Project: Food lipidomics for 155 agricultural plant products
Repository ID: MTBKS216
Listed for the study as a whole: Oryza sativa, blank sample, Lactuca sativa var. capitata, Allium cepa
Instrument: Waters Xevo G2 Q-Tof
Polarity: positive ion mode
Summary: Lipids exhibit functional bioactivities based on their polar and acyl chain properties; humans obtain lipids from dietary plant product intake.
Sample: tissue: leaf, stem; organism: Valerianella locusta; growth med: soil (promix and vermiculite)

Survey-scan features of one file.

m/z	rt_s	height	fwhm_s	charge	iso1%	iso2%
824.6718	371	1.2e3	9	-	-	-
845.6750	371	1.2e3	16	-	-	-
628.6087	371	1.1e3	13	-	-	-
165.1262	371	1.1e3	12	-	-	-
896.6655	371	9.7e2	22	-	-	-
781.5683	371	7.9e2	10	-	-	-
783.5430	371	5.9e2	13	-	-	-
897.6821	371	5.4e2	11	-	-	-
1441.8992	371	4.3e2	12	-	-	-
900.7466	373	1.4e3	10	-	-	-
165.1313	373	9.9e2	12	-	-	-
963.6133	373	8.1e2	16	-	-	-
688.4945	373	5.3e2	26	1	58	-
1441.9312	373	4.2e2	12	-	-	-
414.3034	373	3.3e2	14	-	-	-
915.5622	373	2.8e2	12	-	-	-
593.2702	375	1.1e3	16	-	-	-
872.3777	375	1.0e3	10	3	252	-
784.5839	375	8.6e2	15	-	-	-
855.6670	375	5.4e2	15	-	-	-
691.5134	375	4.5e2	13	-	-	-
910.5224	375	3.1e2	12	-	-	-
860.7287	376	1.4e3	4	-	-	-
873.4008	376	6.3e2	14	-	-	-
426.3100	376	6.1e2	6	-	-	-
792.5462	376	3.2e2	10	-	-	-
716.5111	376	3.2e2	13	-	-	-
392.2837	376	2.9e2	15	-	-	-
533.4880	377	9.9e2	5	-	-	-
1459.9262	377	9.8e2	17	-	-	-
781.5570	377	4.7e2	17	-	-	-
1443.9288	379	1.0e3	17	1	71	29
425.8029	379	8.6e2	6	-	-	-
593.5845	379	6.0e2	7	-	-	-
1032.7904	379	5.8e2	24	-	-	-
816.6291	379	5.1e2	9	-	-	-
957.6490	379	5.0e2	8	1	79	-
534.5012	379	4.8e2	5	-	-	-
714.5099	380	1.1e3	34	-	-	-
683.6740	380	9.3e2	6	-	-	-
628.6009	380	7.6e2	11	-	-	-
551.4210	380	7.2e2	32	-	-	-
812.6289	380	6.1e2	7	-	-	-
830.6515	380	5.6e2	6	-	-	-
1032.8332	380	5.1e2	6	-	-	-
426.2993	380	4.6e2	6	-	-	-
854.6693	380	4.5e2	11	-	-	-
780.0359	380	3.8e2	5	-	-	-
798.6396	380	1.3e3	11	-	-	-
391.2802	380	1.0e3	17	-	-	-
1458.9435	380	9.5e2	7	-	-	-
149.0238	380	8.1e2	32	-	-	-
873.7154	380	7.9e2	18	-	-	-
846.7266	380	4.1e2	21	-	-	-
756.5505	381	1.6e3	26	-	-	-
1074.8227	381	1.4e3	13	1	85	-
798.6288	381	9.9e2	12	-	-	-
1056.8197	381	5.7e2	8	-	-	-
461.3829	381	5.4e2	9	-	-	-
1463.9711	381	5.2e2	7	-	-	-
909.7446	381	4.0e2	7	-	-	-
170.1265	382	7.7e2	9	-	-	-
785.5626	382	6.3e2	14	-	-	-
907.5043	382	4.8e2	7	1	83	-
1048.8340	382	3.7e2	8	-	-	-
1026.8218	384	1.3e3	6	-	-	-
535.4339	384	1.2e3	15	-	-	-
536.4377	384	6.8e2	10	-	-	-
784.6768	384	6.7e2	8	-	-	-
700.6024	384	4.7e2	11	-	-	-
872.4352	384	3.4e2	6	-	-	-
947.7750	384	3.1e2	8	-	-	-
151.0780	384	3.0e2	10	-	-	-
581.4845	384	2.7e2	7	-	-	-
724.6922	386	1.4e3	6	-	-	-
111.1183	386	9.1e2	6	-	-	-
780.5470	388	1.1e3	6	-	-	-
147.9329	388	8.6e2	28	-	-	-
945.7430	388	7.0e2	11	-	-	-
581.4206	388	6.1e2	7	-	-	-
536.4296	388	3.7e2	14	-	-	-
765.6215	389	1.1e3	12	-	-	-
413.8001	389	6.3e2	21	-	-	-
1033.8410	389	2.9e2	5	-	-	-
656.6392	389	1.0e3	5	-	-	-
896.7147	389	8.6e2	6	-	-	-
894.7050	389	6.6e2	9	-	-	-
579.5636	389	6.6e2	7	-	-	-
760.5883	389	6.0e2	12	-	-	-
812.6151	389	5.7e2	14	-	-	-
167.0353	389	5.0e2	13	-	-	-
760.5555	389	3.5e2	7	-	-	-
1050.8377	390	1.4e3	8	-	-	-
1051.8226	390	1.0e3	10	-	-	-
1100.8307	390	8.0e2	5	-	-	-
840.6524	390	7.9e2	12	-	-	-
895.5340	390	7.9e2	11	-	-	-
279.1612	390	5.4e2	3	-	-	-
821.6432	390	4.6e2	6	-	-	-
787.5969	390	4.3e2	7	-	-	-
